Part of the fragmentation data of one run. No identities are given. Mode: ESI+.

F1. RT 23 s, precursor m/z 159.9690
| m/z | rel. int. |
|---|---|
| 93.995 | 213 |
| 97.969 | 463 |
| 101.000 | 122 |
| 115.993 | 231 |
| 118.980 | 171 |
| 138.958 | 67 |
| 141.089 | 165 |
| 141.962 | 225 |
| 145.981 | 134 |
| 157.041 | 207 |
| 159.969 | 999 |

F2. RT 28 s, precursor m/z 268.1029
| m/z | rel. int. |
|---|---|
| 136.060 | 999 |
| 137.064 | 148 |
| 163.056 | 42 |
| 180.944 | 98 |
| 218.956 | 29 |
| 226.896 | 52 |
| 239.932 | 56 |
| 246.965 | 25 |
| 251.070 | 31 |
| 253.135 | 69 |
| 264.904 | 33 |
| 266.003 | 33 |
| 268.101 | 623 |

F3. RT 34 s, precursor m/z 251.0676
| m/z | rel. int. |
|---|---|
| 85.017 | 76 |
| 85.028 | 123 |
| 109.103 | 83 |
| 121.035 | 76 |
| 145.050 | 231 |
| 152.928 | 101 |
| 163.055 | 263 |
| 164.051 | 112 |
| 167.999 | 101 |
| 188.066 | 97 |
| 198.926 | 65 |
| 209.957 | 90 |
| 215.093 | 79 |
| 219.939 | 97 |
| 225.095 | 97 |
| 229.085 | 119 |
| 230.925 | 87 |
| 234.937 | 206 |
| 234.971 | 108 |
| 235.950 | 97 |
| 239.024 | 69 |
| 251.070 | 999 |

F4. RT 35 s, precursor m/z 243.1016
| m/z | rel. int. |
|---|---|
| 117.075 | 127 |
| 131.048 | 187 |
| 156.018 | 115 |
| 159.043 | 72 |
| 168.110 | 100 |
| 173.060 | 100 |
| 175.041 | 179 |
| 183.913 | 92 |
| 188.068 | 107 |
| 189.050 | 585 |
| 189.075 | 119 |
| 189.912 | 92 |
| 190.057 | 159 |
| 196.087 | 100 |
| 197.065 | 123 |
| 201.055 | 175 |
| 208.936 | 76 |
| 213.057 | 159 |
| 214.231 | 107 |
| 216.945 | 72 |
| 241.113 | 88 |
| 243.104 | 999 |

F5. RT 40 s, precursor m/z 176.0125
| m/z | rel. int. |
|---|---|
| 78.996 | 358 |
| 83.081 | 418 |
| 84.959 | 432 |
| 102.018 | 239 |
| 106.992 | 313 |
| 114.977 | 268 |
| 138.026 | 418 |
| 142.987 | 627 |
| 147.043 | 388 |
| 150.015 | 254 |
| 156.937 | 268 |
| 157.999 | 999 |
| 158.949 | 403 |
| 158.966 | 343 |
| 160.075 | 343 |
| 166.981 | 373 |
| 172.969 | 328 |
| 173.960 | 552 |

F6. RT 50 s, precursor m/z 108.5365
| m/z | rel. int. |
|---|---|
| 87.005 | 999 |
| 87.988 | 238 |
| 96.006 | 396 |
| 105.017 | 301 |

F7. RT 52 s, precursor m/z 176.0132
| m/z | rel. int. |
|---|---|
| 78.991 | 197 |
| 99.041 | 222 |
| 106.990 | 222 |
| 115.020 | 308 |
| 124.985 | 222 |
| 126.009 | 271 |
| 133.980 | 456 |
| 151.004 | 333 |
| 152.003 | 370 |
| 156.961 | 962 |
| 157.962 | 407 |
| 158.000 | 247 |
| 159.940 | 394 |
| 176.012 | 999 |

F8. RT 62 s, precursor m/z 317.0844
| m/z | rel. int. |
|---|---|
| 137.017 | 108 |
| 143.121 | 132 |
| 149.059 | 730 |
| 151.058 | 151 |
| 155.031 | 391 |
| 156.035 | 94 |
| 175.041 | 99 |
| 202.001 | 137 |
| 213.164 | 85 |
| 219.065 | 85 |
| 245.907 | 90 |
| 264.082 | 113 |
| 273.010 | 165 |
| 273.089 | 122 |
| 295.050 | 94 |
| 296.902 | 137 |
| 299.907 | 85 |
| 304.023 | 94 |
| 314.920 | 184 |
| 315.136 | 113 |
| 315.164 | 122 |
| 317.085 | 999 |

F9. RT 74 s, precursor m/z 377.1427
| m/z | rel. int. |
|---|---|
| 81.059 | 32 |
| 128.997 | 29 |
| 137.058 | 30 |
| 151.036 | 59 |
| 169.085 | 36 |
| 201.082 | 29 |
| 213.034 | 30 |
| 277.043 | 37 |
| 278.054 | 35 |
| 286.144 | 39 |
| 310.098 | 38 |
| 310.957 | 32 |
| 323.009 | 33 |
| 338.917 | 37 |
| 340.859 | 30 |
| 355.853 | 32 |
| 370.201 | 38 |
| 375.094 | 52 |
| 375.122 | 32 |
| 375.171 | 47 |
| 375.217 | 32 |
| 377.141 | 999 |

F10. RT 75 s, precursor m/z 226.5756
| m/z | rel. int. |
|---|---|
| 98.980 | 215 |
| 115.973 | 274 |
| 147.044 | 431 |
| 159.047 | 300 |
| 171.001 | 183 |
| 174.985 | 196 |
| 175.038 | 999 |
| 176.028 | 202 |
| 184.968 | 934 |
| 187.040 | 392 |
| 188.018 | 202 |
| 188.045 | 176 |
| 189.053 | 215 |
| 200.049 | 300 |
| 207.984 | 202 |
| 210.046 | 189 |
| 213.056 | 294 |
| 214.060 | 385 |
| 215.064 | 268 |
| 215.763 | 176 |
| 216.260 | 255 |
| 224.088 | 300 |

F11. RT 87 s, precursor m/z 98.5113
| m/z | rel. int. |
|---|---|
| 87.004 | 435 |
| 96.009 | 325 |
| 98.511 | 999 |

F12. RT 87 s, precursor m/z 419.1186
| m/z | rel. int. |
|---|---|
| 85.027 | 106 |
| 127.037 | 444 |
| 139.035 | 140 |
| 145.049 | 633 |
| 159.026 | 209 |
| 171.065 | 999 |
| 173.058 | 101 |
| 177.002 | 123 |
| 177.052 | 199 |
| 189.041 | 128 |
| 195.063 | 449 |
| 207.058 | 103 |
| 213.072 | 184 |
| 222.053 | 314 |
| 231.050 | 339 |
| 237.033 | 108 |
| 237.070 | 528 |
| 261.034 | 103 |
| 261.079 | 169 |
| 279.083 | 196 |
| 365.094 | 98 |
| 383.092 | 258 |

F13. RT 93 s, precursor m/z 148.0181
| m/z | rel. int. |
|---|---|
| 89.039 | 904 |
| 93.072 | 349 |
| 105.031 | 444 |
| 125.008 | 523 |
| 134.037 | 365 |
| 148.015 | 999 |

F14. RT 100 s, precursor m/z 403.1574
| m/z | rel. int. |
|---|---|
| 85.025 | 63 |
| 130.071 | 56 |
| 145.027 | 65 |
| 161.135 | 67 |
| 175.037 | 48 |
| 177.055 | 144 |
| 182.072 | 58 |
| 189.036 | 50 |
| 218.777 | 50 |
| 219.026 | 71 |
| 223.092 | 50 |
| 225.062 | 50 |
| 236.994 | 61 |
| 238.027 | 69 |
| 252.972 | 86 |
| 280.989 | 61 |
| 287.129 | 58 |
| 292.073 | 71 |
| 299.050 | 75 |
| 308.099 | 73 |
| 335.081 | 88 |
| 403.153 | 999 |

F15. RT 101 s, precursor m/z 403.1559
| m/z | rel. int. |
|---|---|
| 99.044 | 61 |
| 145.029 | 72 |
| 163.076 | 59 |
| 177.054 | 151 |
| 181.080 | 56 |
| 182.023 | 63 |
| 223.059 | 59 |
| 229.030 | 88 |
| 232.011 | 72 |
| 238.846 | 59 |
| 259.106 | 56 |
| 269.053 | 61 |
| 317.090 | 77 |
| 328.153 | 56 |
| 329.073 | 67 |
| 362.062 | 74 |
| 370.881 | 65 |
| 377.060 | 61 |
| 381.081 | 59 |
| 385.016 | 90 |
| 388.866 | 140 |
| 403.155 | 999 |

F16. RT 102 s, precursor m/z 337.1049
| m/z | rel. int. |
|---|---|
| 98.974 | 97 |
| 115.100 | 71 |
| 127.042 | 78 |
| 160.096 | 68 |
| 174.073 | 87 |
| 177.060 | 110 |
| 227.091 | 68 |
| 229.084 | 68 |
| 247.107 | 71 |
| 252.999 | 97 |
| 258.891 | 149 |
| 272.037 | 84 |
| 276.125 | 110 |
| 281.059 | 84 |
| 284.036 | 68 |
| 294.921 | 145 |
| 306.901 | 91 |
| 312.933 | 149 |
| 315.927 | 91 |
| 335.108 | 74 |
| 335.191 | 91 |
| 337.109 | 999 |

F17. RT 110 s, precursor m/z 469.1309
| m/z | rel. int. |
|---|---|
| 107.052 | 16 |
| 120.046 | 18 |
| 133.052 | 37 |
| 161.030 | 17 |
| 175.042 | 50 |
| 181.008 | 22 |
| 184.034 | 19 |
| 189.974 | 16 |
| 200.058 | 18 |
| 215.061 | 30 |
| 249.998 | 16 |
| 305.066 | 18 |
| 311.035 | 17 |
| 317.086 | 332 |
| 334.924 | 18 |
| 337.091 | 16 |
| 339.070 | 23 |
| 386.807 | 16 |
| 437.100 | 34 |
| 439.068 | 16 |
| 467.135 | 17 |
| 469.132 | 999 |

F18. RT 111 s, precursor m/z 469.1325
| m/z | rel. int. |
|---|---|
| 139.046 | 93 |
| 165.089 | 89 |
| 177.058 | 99 |
| 184.104 | 89 |
| 199.021 | 83 |
| 209.079 | 165 |
| 210.055 | 116 |
| 229.088 | 172 |
| 245.087 | 106 |
| 257.066 | 86 |
| 260.948 | 86 |
| 261.023 | 112 |
| 276.993 | 99 |
| 308.048 | 103 |
| 311.139 | 89 |
| 316.865 | 103 |
| 317.084 | 241 |
| 355.369 | 86 |
| 357.114 | 89 |
| 369.045 | 122 |
| 467.113 | 103 |
| 469.126 | 999 |

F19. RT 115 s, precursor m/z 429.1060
| m/z | rel. int. |
|---|---|
| 178.053 | 64 |
| 203.050 | 61 |
| 207.058 | 127 |
| 216.087 | 67 |
| 235.097 | 67 |
| 253.110 | 346 |
| 271.121 | 602 |
| 272.122 | 186 |
| 279.088 | 110 |
| 280.092 | 72 |
| 294.112 | 57 |
| 297.097 | 237 |
| 308.046 | 59 |
| 315.110 | 999 |
| 316.114 | 65 |
| 333.120 | 121 |
| 334.123 | 73 |
| 338.123 | 61 |
| 339.113 | 62 |
| 357.115 | 158 |
| 381.197 | 67 |
| 401.105 | 92 |

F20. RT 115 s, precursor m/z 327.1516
| m/z | rel. int. |
|---|---|
| 105.028 | 313 |
| 121.063 | 272 |
| 123.043 | 272 |
| 125.023 | 313 |
| 149.059 | 449 |
| 150.068 | 367 |
| 159.121 | 605 |
| 163.061 | 272 |
| 167.070 | 557 |
| 187.117 | 428 |
| 205.122 | 510 |
| 206.119 | 272 |
| 211.065 | 279 |
| 223.131 | 999 |
| 224.132 | 272 |
| 239.071 | 340 |
| 241.046 | 265 |
| 271.098 | 306 |
| 285.113 | 612 |
| 286.110 | 353 |
| 297.120 | 408 |
| 298.115 | 462 |

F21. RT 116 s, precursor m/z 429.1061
| m/z | rel. int. |
|---|---|
| 109.028 | 164 |
| 153.022 | 135 |
| 159.033 | 127 |
| 165.052 | 127 |
| 173.047 | 127 |
| 189.059 | 143 |
| 207.050 | 127 |
| 227.135 | 164 |
| 229.023 | 160 |
| 253.109 | 422 |
| 271.121 | 733 |
| 272.128 | 192 |
| 297.101 | 450 |
| 315.005 | 151 |
| 315.109 | 999 |
| 333.118 | 156 |
| 341.149 | 147 |
| 346.057 | 147 |
| 355.126 | 156 |
| 357.114 | 156 |
| 388.982 | 131 |
| 429.105 | 197 |

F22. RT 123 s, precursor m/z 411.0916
| m/z | rel. int. |
|---|---|
| 85.026 | 172 |
| 163.039 | 999 |
| 164.045 | 75 |
| 191.083 | 73 |
| 219.015 | 108 |
| 231.043 | 88 |
| 273.030 | 56 |
| 273.077 | 138 |
| 285.156 | 75 |
| 287.077 | 66 |
| 290.103 | 83 |
| 311.026 | 70 |
| 318.089 | 69 |
| 365.053 | 138 |
| 366.059 | 75 |
| 370.879 | 60 |
| 371.051 | 98 |
| 391.096 | 639 |
| 392.103 | 77 |
| 400.099 | 154 |
| 409.112 | 327 |
| 411.093 | 271 |

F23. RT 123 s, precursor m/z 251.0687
| m/z | rel. int. |
|---|---|
| 87.009 | 29 |
| 107.083 | 22 |
| 118.067 | 29 |
| 120.080 | 627 |
| 121.083 | 75 |
| 136.822 | 29 |
| 145.835 | 24 |
| 146.059 | 134 |
| 147.044 | 34 |
| 173.986 | 23 |
| 188.071 | 216 |
| 192.060 | 24 |
| 192.981 | 24 |
| 194.930 | 22 |
| 206.080 | 999 |
| 206.144 | 26 |
| 207.084 | 106 |
| 234.078 | 59 |
| 234.933 | 22 |
| 234.953 | 30 |
| 235.034 | 41 |
| 243.019 | 22 |

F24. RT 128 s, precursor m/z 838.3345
| m/z | rel. int. |
|---|---|
| 167.090 | 106 |
| 187.971 | 64 |
| 189.062 | 75 |
| 225.101 | 168 |
| 235.119 | 62 |
| 285.130 | 85 |
| 370.150 | 77 |
| 406.886 | 66 |
| 408.990 | 83 |
| 419.473 | 79 |
| 467.114 | 81 |
| 528.217 | 93 |
| 542.241 | 66 |
| 562.091 | 77 |
| 673.258 | 108 |
| 709.949 | 69 |
| 792.333 | 79 |
| 810.356 | 69 |
| 811.336 | 69 |
| 822.339 | 85 |
| 836.032 | 114 |
| 838.337 | 999 |

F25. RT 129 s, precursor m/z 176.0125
| m/z | rel. int. |
|---|---|
| 106.993 | 666 |
| 128.955 | 743 |
| 139.127 | 358 |
| 141.054 | 384 |
| 141.085 | 717 |
| 152.950 | 999 |
| 156.958 | 410 |
| 158.002 | 640 |
| 170.963 | 487 |
| 171.965 | 512 |
| 176.009 | 410 |

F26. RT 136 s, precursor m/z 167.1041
| m/z | rel. int. |
|---|---|
| 84.958 | 435 |
| 102.968 | 176 |
| 120.975 | 48 |
| 123.025 | 33 |
| 125.982 | 155 |
| 127.037 | 54 |
| 132.024 | 107 |
| 143.992 | 346 |
| 162.007 | 352 |
| 167.105 | 999 |

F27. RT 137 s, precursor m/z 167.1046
| m/z | rel. int. |
|---|---|
| 84.903 | 45 |
| 84.926 | 49 |
| 84.960 | 999 |
| 85.029 | 112 |
| 85.961 | 109 |
| 105.035 | 105 |
| 120.978 | 202 |
| 125.081 | 94 |
| 125.986 | 475 |
| 137.021 | 277 |
| 143.997 | 542 |
| 144.983 | 176 |
| 147.060 | 112 |
| 152.099 | 94 |
| 155.035 | 94 |
| 162.009 | 385 |
| 167.106 | 565 |

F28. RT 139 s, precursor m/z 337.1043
| m/z | rel. int. |
|---|---|
| 129.075 | 75 |
| 144.992 | 57 |
| 168.073 | 50 |
| 170.064 | 55 |
| 174.972 | 50 |
| 175.029 | 62 |
| 178.055 | 50 |
| 200.074 | 65 |
| 215.058 | 77 |
| 253.062 | 82 |
| 256.049 | 70 |
| 261.039 | 75 |
| 276.910 | 137 |
| 277.077 | 62 |
| 287.027 | 62 |
| 288.910 | 60 |
| 290.030 | 80 |
| 294.915 | 129 |
| 295.909 | 62 |
| 297.057 | 89 |
| 322.132 | 55 |
| 337.105 | 999 |

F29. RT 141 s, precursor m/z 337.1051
| m/z | rel. int. |
|---|---|
| 85.031 | 40 |
| 134.036 | 57 |
| 145.027 | 88 |
| 150.095 | 57 |
| 152.987 | 36 |
| 177.052 | 152 |
| 186.079 | 48 |
| 207.072 | 107 |
| 215.110 | 40 |
| 221.987 | 48 |
| 231.017 | 50 |
| 237.020 | 69 |
| 242.923 | 47 |
| 251.053 | 47 |
| 254.867 | 36 |
| 259.897 | 45 |
| 273.030 | 48 |
| 290.053 | 41 |
| 294.919 | 121 |
| 318.888 | 52 |
| 331.216 | 59 |
| 337.104 | 999 |

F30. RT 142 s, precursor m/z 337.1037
| m/z | rel. int. |
|---|---|
| 144.079 | 50 |
| 145.029 | 81 |
| 145.057 | 63 |
| 156.977 | 60 |
| 177.052 | 58 |
| 201.014 | 42 |
| 218.036 | 42 |
| 232.974 | 44 |
| 239.087 | 42 |
| 240.117 | 48 |
| 279.063 | 50 |
| 294.910 | 121 |
| 295.156 | 45 |
| 296.067 | 69 |
| 305.102 | 60 |
| 307.912 | 63 |
| 311.305 | 42 |
| 312.924 | 98 |
| 315.102 | 42 |
| 318.299 | 48 |
| 329.924 | 44 |
| 337.107 | 999 |

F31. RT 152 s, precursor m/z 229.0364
| m/z | rel. int. |
|---|---|
| 97.027 | 475 |
| 109.028 | 450 |
| 121.024 | 212 |
| 127.037 | 412 |
| 145.068 | 166 |
| 159.043 | 479 |
| 173.095 | 212 |
| 175.039 | 712 |
| 178.999 | 258 |
| 187.036 | 441 |
| 187.074 | 241 |
| 197.014 | 196 |
| 201.054 | 312 |
| 202.065 | 250 |
| 209.011 | 237 |
| 211.079 | 254 |
| 212.994 | 162 |
| 213.055 | 279 |
| 214.062 | 479 |
| 220.031 | 150 |
| 227.030 | 221 |
| 229.036 | 999 |

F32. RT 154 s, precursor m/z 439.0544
| m/z | rel. int. |
|---|---|
| 127.050 | 126 |
| 178.972 | 126 |
| 179.003 | 312 |
| 207.056 | 162 |
| 228.024 | 126 |
| 237.029 | 217 |
| 240.955 | 126 |
| 245.034 | 126 |
| 247.026 | 174 |
| 289.057 | 245 |
| 292.062 | 190 |
| 321.031 | 134 |
| 339.052 | 138 |
| 355.211 | 158 |
| 363.073 | 332 |
| 371.061 | 142 |
| 395.052 | 174 |
| 395.088 | 261 |
| 395.177 | 142 |
| 407.056 | 999 |
| 413.074 | 482 |
| 417.126 | 138 |

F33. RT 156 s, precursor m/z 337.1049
| m/z | rel. int. |
|---|---|
| 120.083 | 57 |
| 147.047 | 90 |
| 149.014 | 57 |
| 167.068 | 62 |
| 179.065 | 60 |
| 199.976 | 69 |
| 219.017 | 60 |
| 229.984 | 76 |
| 234.989 | 80 |
| 241.972 | 62 |
| 243.000 | 57 |
| 254.000 | 113 |
| 269.024 | 60 |
| 273.079 | 158 |
| 276.066 | 138 |
| 276.907 | 85 |
| 288.077 | 57 |
| 294.920 | 181 |
| 297.059 | 73 |
| 312.936 | 83 |
| 316.012 | 85 |
| 337.105 | 999 |

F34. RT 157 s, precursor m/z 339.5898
| m/z | rel. int. |
|---|---|
| 153.016 | 477 |
| 154.024 | 87 |
| 177.052 | 162 |
| 200.045 | 87 |
| 219.011 | 162 |
| 232.998 | 84 |
| 234.062 | 92 |
| 237.029 | 95 |
| 249.101 | 103 |
| 251.052 | 106 |
| 263.043 | 167 |
| 273.076 | 999 |
| 274.082 | 201 |
| 275.084 | 106 |
| 281.102 | 84 |
| 295.043 | 98 |
| 310.021 | 128 |
| 310.070 | 156 |
| 319.076 | 296 |
| 320.088 | 89 |
| 325.034 | 89 |
| 328.081 | 854 |

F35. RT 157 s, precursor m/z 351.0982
| m/z | rel. int. |
|---|---|
| 85.027 | 39 |
| 131.000 | 26 |
| 147.043 | 96 |
| 149.013 | 29 |
| 153.017 | 235 |
| 154.020 | 33 |
| 158.997 | 34 |
| 177.010 | 37 |
| 201.003 | 27 |
| 203.023 | 69 |
| 219.015 | 104 |
| 237.028 | 138 |
| 273.038 | 45 |
| 273.076 | 750 |
| 274.079 | 122 |
| 291.039 | 43 |
| 310.073 | 112 |
| 319.079 | 338 |
| 328.081 | 999 |
| 329.035 | 51 |
| 329.082 | 59 |
| 347.043 | 59 |

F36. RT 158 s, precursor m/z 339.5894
| m/z | rel. int. |
|---|---|
| 110.977 | 120 |
| 124.993 | 92 |
| 153.014 | 393 |
| 162.947 | 108 |
| 170.980 | 89 |
| 179.000 | 98 |
| 201.002 | 98 |
| 215.112 | 120 |
| 219.015 | 203 |
| 237.025 | 123 |
| 250.047 | 111 |
| 265.025 | 111 |
| 273.032 | 151 |
| 273.076 | 999 |
| 273.699 | 98 |
| 274.077 | 172 |
| 291.034 | 95 |
| 293.087 | 101 |
| 317.059 | 145 |
| 319.074 | 372 |
| 328.083 | 867 |
| 330.068 | 98 |

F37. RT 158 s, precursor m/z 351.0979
| m/z | rel. int. |
|---|---|
| 147.044 | 71 |
| 153.018 | 221 |
| 158.997 | 40 |
| 161.010 | 31 |
| 185.012 | 42 |
| 195.019 | 29 |
| 201.005 | 65 |
| 203.021 | 37 |
| 219.019 | 61 |
| 237.031 | 80 |
| 243.016 | 23 |
| 273.075 | 646 |
| 274.076 | 94 |
| 291.040 | 54 |
| 310.076 | 65 |
| 319.076 | 303 |
| 320.080 | 25 |
| 328.081 | 999 |
| 329.035 | 24 |
| 329.082 | 68 |
| 347.044 | 57 |
| 349.142 | 35 |

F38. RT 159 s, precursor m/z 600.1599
| m/z | rel. int. |
|---|---|
| 121.996 | 237 |
| 131.053 | 225 |
| 147.066 | 343 |
| 153.020 | 343 |
| 189.065 | 225 |
| 205.068 | 250 |
| 207.065 | 262 |
| 220.095 | 225 |
| 264.121 | 999 |
| 271.057 | 212 |
| 273.075 | 231 |
| 317.038 | 212 |
| 318.057 | 206 |
| 329.026 | 244 |
| 338.117 | 306 |
| 339.088 | 250 |
| 351.101 | 206 |
| 385.116 | 231 |
| 386.078 | 206 |
| 446.106 | 562 |
| 446.532 | 219 |
| 600.166 | 312 |

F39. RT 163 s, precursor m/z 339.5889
| m/z | rel. int. |
|---|---|
| 85.028 | 482 |
| 124.994 | 130 |
| 129.051 | 382 |
| 147.045 | 221 |
| 153.018 | 699 |
| 195.037 | 135 |
| 201.008 | 282 |
| 202.034 | 165 |
| 246.047 | 313 |
| 259.048 | 143 |
| 273.075 | 821 |
| 277.036 | 139 |
| 301.060 | 139 |
| 305.031 | 278 |
| 308.732 | 152 |
| 310.073 | 999 |
| 319.079 | 482 |
| 321.066 | 178 |
| 322.375 | 156 |
| 328.082 | 421 |
| 329.024 | 334 |
| 337.101 | 152 |

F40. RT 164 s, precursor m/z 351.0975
| m/z | rel. int. |
|---|---|
| 85.027 | 364 |
| 129.054 | 205 |
| 147.043 | 118 |
| 147.065 | 115 |
| 153.018 | 525 |
| 189.007 | 112 |
| 219.017 | 123 |
| 237.030 | 129 |
| 246.048 | 286 |
| 255.048 | 110 |
| 259.045 | 90 |
| 273.076 | 920 |
| 274.081 | 96 |
| 301.063 | 88 |
| 310.071 | 789 |
| 319.074 | 504 |
| 328.082 | 999 |
| 329.033 | 335 |
| 337.088 | 205 |
| 340.091 | 131 |
| 347.044 | 875 |
| 348.048 | 127 |

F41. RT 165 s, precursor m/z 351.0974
| m/z | rel. int. |
|---|---|
| 85.027 | 413 |
| 129.056 | 179 |
| 153.018 | 401 |
| 189.006 | 76 |
| 201.008 | 138 |
| 203.023 | 90 |
| 206.999 | 74 |
| 219.018 | 78 |
| 225.013 | 86 |
| 246.047 | 162 |
| 247.059 | 74 |
| 271.063 | 76 |
| 273.074 | 521 |
| 274.076 | 87 |
| 305.032 | 86 |
| 310.072 | 999 |
| 311.023 | 81 |
| 319.077 | 600 |
| 328.080 | 682 |
| 329.035 | 165 |
| 340.089 | 119 |
| 347.045 | 532 |

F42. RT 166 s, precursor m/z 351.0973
| m/z | rel. int. |
|---|---|
| 85.027 | 373 |
| 129.054 | 230 |
| 153.017 | 375 |
| 201.007 | 124 |
| 225.005 | 187 |
| 237.027 | 162 |
| 243.018 | 119 |
| 246.045 | 317 |
| 247.055 | 141 |
| 250.047 | 145 |
| 273.074 | 788 |
| 275.057 | 168 |
| 292.067 | 119 |
| 310.071 | 999 |
| 319.076 | 358 |
| 328.082 | 737 |
| 329.038 | 264 |
| 337.082 | 121 |
| 340.093 | 373 |
| 347.043 | 701 |
| 348.046 | 141 |
| 349.141 | 200 |

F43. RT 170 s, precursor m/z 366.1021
| m/z | rel. int. |
|---|---|
| 124.992 | 86 |
| 147.041 | 113 |
| 153.017 | 299 |
| 175.038 | 349 |
| 177.052 | 59 |
| 189.015 | 73 |
| 207.066 | 712 |
| 208.075 | 78 |
| 219.019 | 83 |
| 234.100 | 64 |
| 237.027 | 149 |
| 270.060 | 100 |
| 279.115 | 59 |
| 303.085 | 471 |
| 325.076 | 268 |
| 325.731 | 69 |
| 334.082 | 999 |
| 343.087 | 569 |
| 344.092 | 61 |
| 351.110 | 71 |
| 353.054 | 62 |
| 359.041 | 123 |

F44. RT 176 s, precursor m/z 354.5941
| m/z | rel. int. |
|---|---|
| 153.011 | 129 |
| 159.061 | 121 |
| 161.060 | 129 |
| 201.055 | 150 |
| 221.058 | 133 |
| 223.039 | 182 |
| 235.021 | 150 |
| 251.058 | 121 |
| 252.007 | 121 |
| 252.051 | 129 |
| 252.953 | 117 |
| 261.034 | 146 |
| 262.057 | 186 |
| 293.085 | 154 |
| 302.112 | 129 |
| 322.080 | 117 |
| 323.824 | 162 |
| 334.079 | 198 |
| 337.109 | 320 |
| 342.971 | 121 |
| 343.089 | 999 |
| 343.208 | 133 |

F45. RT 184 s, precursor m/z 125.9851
| m/z | rel. int. |
|---|---|
| 84.959 | 999 |
| 102.951 | 104 |
| 102.968 | 78 |
| 112.955 | 117 |
| 120.977 | 55 |

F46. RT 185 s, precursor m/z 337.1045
| m/z | rel. int. |
|---|---|
| 117.035 | 60 |
| 122.038 | 87 |
| 145.028 | 127 |
| 149.089 | 67 |
| 161.012 | 82 |
| 177.052 | 304 |
| 178.051 | 122 |
| 178.999 | 55 |
| 201.009 | 75 |
| 213.008 | 60 |
| 229.046 | 65 |
| 229.097 | 50 |
| 241.036 | 65 |
| 258.898 | 77 |
| 287.052 | 60 |
| 288.931 | 52 |
| 299.115 | 110 |
| 310.110 | 115 |
| 312.915 | 107 |
| 317.939 | 50 |
| 323.049 | 50 |
| 337.106 | 999 |

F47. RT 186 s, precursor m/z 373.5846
| m/z | rel. int. |
|---|---|
| 124.996 | 57 |
| 147.045 | 150 |
| 153.019 | 521 |
| 171.001 | 102 |
| 177.002 | 50 |
| 206.997 | 64 |
| 219.013 | 120 |
| 237.030 | 73 |
| 243.012 | 53 |
| 261.034 | 64 |
| 272.988 | 58 |
| 273.030 | 82 |
| 273.075 | 999 |
| 274.075 | 130 |
| 299.045 | 61 |
| 310.060 | 54 |
| 311.056 | 99 |
| 317.055 | 51 |
| 319.070 | 91 |
| 327.148 | 79 |
| 347.060 | 48 |
| 365.073 | 162 |

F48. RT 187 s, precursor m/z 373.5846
| m/z | rel. int. |
|---|---|
| 85.029 | 66 |
| 142.999 | 58 |
| 147.043 | 137 |
| 153.018 | 342 |
| 154.025 | 97 |
| 170.999 | 50 |
| 171.028 | 61 |
| 189.001 | 87 |
| 201.009 | 107 |
| 203.022 | 113 |
| 219.016 | 65 |
| 221.034 | 51 |
| 237.021 | 51 |
| 273.028 | 57 |
| 273.076 | 999 |
| 274.078 | 163 |
| 275.018 | 52 |
| 299.041 | 60 |
| 319.076 | 76 |
| 327.158 | 61 |
| 347.041 | 155 |
| 365.071 | 122 |

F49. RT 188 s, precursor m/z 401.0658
| m/z | rel. int. |
|---|---|
| 143.000 | 112 |
| 147.046 | 177 |
| 147.066 | 212 |
| 153.016 | 405 |
| 186.209 | 127 |
| 189.009 | 150 |
| 219.020 | 112 |
| 220.034 | 123 |
| 233.029 | 123 |
| 263.027 | 112 |
| 273.075 | 999 |
| 275.080 | 116 |
| 285.126 | 112 |
| 311.045 | 274 |
| 321.066 | 147 |
| 323.073 | 127 |
| 325.075 | 197 |
| 329.064 | 150 |
| 381.078 | 127 |
| 382.079 | 131 |
| 385.063 | 120 |
| 386.034 | 139 |

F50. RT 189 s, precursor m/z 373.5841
| m/z | rel. int. |
|---|---|
| 109.104 | 79 |
| 119.049 | 125 |
| 133.028 | 97 |
| 151.046 | 85 |
| 152.983 | 79 |
| 153.021 | 484 |
| 219.018 | 230 |
| 237.026 | 110 |
| 245.037 | 97 |
| 261.029 | 90 |
| 263.017 | 85 |
| 272.089 | 85 |
| 273.075 | 999 |
| 274.081 | 195 |
| 283.112 | 79 |
| 297.182 | 74 |
| 301.069 | 79 |
| 312.058 | 95 |
| 317.109 | 79 |
| 319.091 | 143 |
| 327.157 | 236 |
| 328.152 | 115 |

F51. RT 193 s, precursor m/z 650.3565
| m/z | rel. int. |
|---|---|
| 146.061 | 108 |
| 149.056 | 82 |
| 164.068 | 50 |
| 175.040 | 56 |
| 183.150 | 393 |
| 201.052 | 52 |
| 211.145 | 73 |
| 232.149 | 55 |
| 259.143 | 150 |
| 270.107 | 53 |
| 275.131 | 69 |
| 282.106 | 61 |
| 325.107 | 224 |
| 337.110 | 101 |
| 356.196 | 55 |
| 412.217 | 50 |
| 440.213 | 160 |
| 441.218 | 101 |
| 469.214 | 46 |
| 553.316 | 60 |
| 581.291 | 69 |
| 650.357 | 999 |

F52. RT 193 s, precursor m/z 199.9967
| m/z | rel. int. |
|---|---|
| 84.960 | 196 |
| 123.081 | 80 |
| 150.953 | 143 |
| 157.102 | 94 |
| 157.961 | 98 |
| 157.999 | 201 |
| 158.976 | 170 |
| 159.083 | 85 |
| 168.045 | 250 |
| 168.908 | 192 |
| 174.970 | 94 |
| 175.970 | 192 |
| 176.979 | 468 |
| 177.963 | 134 |
| 179.028 | 143 |
| 185.050 | 357 |
| 193.934 | 103 |
| 194.052 | 107 |
| 194.194 | 85 |
| 194.987 | 125 |
| 195.989 | 94 |
| 199.995 | 999 |

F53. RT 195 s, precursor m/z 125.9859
| m/z | rel. int. |
|---|---|
| 84.959 | 999 |
| 102.945 | 123 |
| 125.985 | 98 |

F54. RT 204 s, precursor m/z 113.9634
| m/z | rel. int. |
|---|---|
| 90.946 | 760 |
| 100.857 | 295 |
| 101.040 | 155 |
| 101.140 | 155 |
| 110.977 | 422 |
| 113.964 | 999 |

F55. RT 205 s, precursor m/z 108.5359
| m/z | rel. int. |
|---|---|
| 87.001 | 999 |
| 96.009 | 307 |
| 98.015 | 504 |
| 105.011 | 208 |

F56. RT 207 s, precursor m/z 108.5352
| m/z | rel. int. |
|---|---|
| 87.002 | 70 |
| 90.949 | 121 |
| 96.010 | 100 |
| 97.511 | 35 |
| 98.513 | 999 |

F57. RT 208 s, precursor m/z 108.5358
| m/z | rel. int. |
|---|---|
| 86.007 | 109 |
| 87.004 | 109 |
| 96.010 | 90 |
| 98.390 | 124 |
| 98.512 | 999 |

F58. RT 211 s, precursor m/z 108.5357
| m/z | rel. int. |
|---|---|
| 96.008 | 196 |
| 98.510 | 999 |

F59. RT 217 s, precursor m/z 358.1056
| m/z | rel. int. |
|---|---|
| 85.029 | 329 |
| 129.053 | 100 |
| 147.062 | 90 |
| 153.017 | 386 |
| 154.020 | 74 |
| 161.059 | 149 |
| 177.006 | 89 |
| 189.184 | 70 |
| 219.018 | 130 |
| 237.027 | 132 |
| 243.021 | 124 |
| 253.054 | 190 |
| 255.047 | 77 |
| 262.059 | 102 |
| 287.092 | 338 |
| 317.083 | 559 |
| 326.082 | 546 |
| 335.090 | 999 |
| 338.107 | 72 |
| 343.044 | 114 |
| 344.097 | 79 |
| 347.101 | 124 |

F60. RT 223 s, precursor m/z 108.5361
| m/z | rel. int. |
|---|---|
| 87.004 | 999 |
| 96.009 | 741 |
| 96.116 | 214 |
| 99.948 | 145 |

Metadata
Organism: Citrus sinensis
MS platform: maXis 4G
Study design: Citrus trees in groves affected by huanglongbing (HLB, citrus greening) were sampled for leaves, roots and budwood, and extracted with ethanol for untargeted metabolomics. The design compares tissues and disease ratings across rootstocks, scions and groves.
Preparation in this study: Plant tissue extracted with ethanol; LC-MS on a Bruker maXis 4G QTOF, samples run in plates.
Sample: genotype: rootstock: 897 (Cleo x Flying Dragon Trifoliate); strain: Ruby Red; hlb disease rating: 4; health: Sick; material: Budwood
Title: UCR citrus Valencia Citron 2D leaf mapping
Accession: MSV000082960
